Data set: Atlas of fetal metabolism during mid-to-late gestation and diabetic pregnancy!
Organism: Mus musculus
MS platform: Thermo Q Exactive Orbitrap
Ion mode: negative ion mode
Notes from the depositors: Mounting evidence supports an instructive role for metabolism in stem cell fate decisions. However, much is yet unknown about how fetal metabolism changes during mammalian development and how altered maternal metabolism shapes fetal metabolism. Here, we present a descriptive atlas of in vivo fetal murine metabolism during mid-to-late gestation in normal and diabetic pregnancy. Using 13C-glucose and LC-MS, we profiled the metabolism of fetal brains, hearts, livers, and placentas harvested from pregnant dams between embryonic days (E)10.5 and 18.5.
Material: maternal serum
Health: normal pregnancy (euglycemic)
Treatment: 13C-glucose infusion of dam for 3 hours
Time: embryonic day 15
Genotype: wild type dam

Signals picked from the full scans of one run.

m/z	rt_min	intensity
704.627	16.73	8.5e4
503.749	16.73	7.3e4
119.000	16.73	6.8e4
726.673	16.73	6.7e4
198.961	16.73	6.5e4
298.875	16.73	6.2e4
580.691	16.79	4.6e5
542.736	16.79	4.3e5
438.770	16.79	4.0e5
138.958	16.79	3.9e5
444.778	16.79	3.9e5
460.752	16.79	3.8e5
416.762	16.79	3.2e5
376.808	16.79	3.0e5
220.972	16.79	2.8e5
558.709	16.79	2.6e5
141.972	16.79	2.6e5
642.691	16.79	2.5e5
498.707	16.79	2.4e5
582.689	16.79	2.4e5
98.947	16.79	2.3e5
664.673	16.79	2.3e5
360.860	16.79	2.2e5
618.647	16.79	2.1e5
620.709	16.79	2.1e5
72.975	16.79	2.1e5
72.985	16.79	1.8e5
680.647	16.79	1.8e5
198.934	16.79	1.8e5
596.665	16.79	1.7e5
236.900	16.79	1.6e5
536.702	16.79	1.6e5
138.944	16.79	1.5e5
134.969	16.79	1.5e5
301.827	16.79	1.5e5
658.665	16.79	1.4e5
198.978	16.79	1.4e5
182.996	16.79	1.4e5
280.849	16.79	1.3e5
240.895	16.79	1.3e5
159.005	16.79	1.2e5
482.798	16.79	1.2e5
362.794	16.79	1.1e5
538.725	16.79	1.1e5
544.734	16.79	1.0e5
742.647	16.79	1.0e5
644.690	16.79	9.3e4
385.808	16.79	9.2e4
202.900	16.79	9.2e4
666.672	16.79	8.9e4
824.567	16.79	8.8e4
620.645	16.79	8.7e4
198.911	16.79	8.6e4
236.870	16.79	8.3e4
392.783	16.79	8.3e4
220.872	16.79	8.2e4
378.806	16.79	8.0e4
301.848	16.79	7.3e4
97.963	16.79	7.2e4
660.664	16.79	7.0e4
218.913	16.84	4.0e5
177.930	16.84	3.8e5
116.954	16.84	3.7e5
220.921	16.84	3.3e5
376.770	16.84	2.8e5
256.869	16.84	2.6e5
474.727	16.84	2.6e5
536.728	16.84	2.5e5
240.856	16.84	2.5e5
522.752	16.84	2.1e5
182.955	16.84	2.0e5
400.814	16.84	1.7e5
160.941	16.84	1.5e5
204.877	16.84	1.5e5
430.738	16.84	1.4e5
174.923	16.84	1.2e5
340.812	16.84	1.2e5
560.708	16.84	1.1e5
512.683	16.84	1.0e5
718.602	16.84	1.0e5
476.726	16.84	9.8e4
287.851	16.84	9.7e4
498.772	16.84	9.2e4
232.904	16.84	9.2e4
158.910	16.84	7.2e4
182.909	16.84	7.1e4
242.894	16.90	3.8e5
116.954	16.90	3.2e5
220.848	16.90	2.5e5
97.982	16.90	2.1e5
160.925	16.90	1.9e5
160.893	16.90	1.6e5
72.952	16.90	1.5e5
198.872	16.90	1.4e5
198.828	16.90	1.3e5
154.893	16.90	1.2e5
116.975	16.90	1.0e5
236.762	16.90	9.2e4
179.909	16.90	7.6e4
194.948	16.90	6.8e4
114.979	16.90	5.6e4
116.941	16.95	1.6e5
204.946	16.95	8.7e4
116.967	17.01	9.8e4
100.987	17.01	9.5e4
116.949	17.01	8.1e4
94.991	17.06	3.2e5
106.992	17.06	7.4e4
138.929	17.06	5.7e4
72.964	17.06	3.4e4
176.937	17.06	3.3e4
182.949	17.06	3.1e4
182.955	17.12	1.1e5
160.963	17.12	5.3e4
100.977	17.12	4.1e4
545.739	17.12	3.5e4
182.971	17.17	8.7e4
449.789	17.17	4.3e4
182.897	17.23	1.3e5
100.981	17.23	6.8e4
184.893	17.23	3.9e4
936.538	17.23	3.3e4
100.996	17.28	9.8e4
122.982	17.28	4.0e4
832.573	17.28	2.7e4
688.654	17.28	2.2e4
952.512	17.34	3.5e4
387.819	17.34	2.8e4
100.998	17.39	2.7e4
487.775	17.39	2.7e4
496.761	17.39	1.9e4
116.942	17.45	1.0e5
726.672	17.45	2.2e4
472.748	17.45	2.2e4
848.546	17.45	2.1e4
706.665	17.45	2.1e4
556.730	17.45	1.9e4
770.637	17.51	2.2e4
445.784	17.51	2.1e4
824.567	17.51	2.1e4
561.713	17.51	1.9e4
607.707	17.51	1.6e4
710.636	17.57	2.1e4
748.656	17.57	2.1e4
484.771	17.57	2.0e4
138.897	17.63	3.9e4
457.774	17.63	2.8e4
680.647	17.63	2.6e4
546.738	17.63	2.3e4
72.970	17.63	2.1e4
628.690	17.63	2.1e4
595.718	17.63	1.9e4
453.770	17.63	1.8e4
650.698	17.63	1.7e4
984.458	17.63	1.6e4
647.667	17.63	1.5e4
116.945	17.69	1.5e5
596.665	17.69	1.7e4
704.627	17.69	1.7e4
792.619	17.80	2.7e4
808.593	17.80	2.3e4
117.953	17.80	2.3e4
672.681	17.80	1.8e4
748.628	17.80	1.5e4
380.821	17.80	1.3e4
116.975	17.86	2.9e4
529.766	17.86	1.8e4
498.749	17.86	1.5e4
161.943	17.86	1.4e4
221.181	17.86	1.2e4
184.951	17.92	3.3e4
734.655	17.92	1.3e4
694.662	17.98	1.8e4
454.791	17.98	1.5e4
938.536	18.04	1.6e4
176.937	18.04	1.4e4
623.707	18.04	1.3e4
116.955	18.10	2.6e4
501.770	18.10	2.5e4
479.788	18.10	2.3e4
776.646	18.10	1.7e4
420.813	18.10	1.6e4
125.023	18.10	1.5e4
183.030	18.16	7.9e4
798.628	18.16	4.0e4
379.832	18.16	3.7e4
904.592	18.16	2.5e4
556.751	18.16	2.2e4
612.716	18.16	2.0e4
437.797	18.16	1.9e4
800.627	18.16	1.7e4
615.720	18.16	1.2e4
182.899	18.22	8.3e4
440.801	18.22	7.2e4
920.565	18.22	2.8e4
100.988	18.22	2.3e4
143.033	18.22	1.9e4
760.671	18.22	1.6e4
407.815	18.22	1.6e4
94.982	18.22	1.5e4
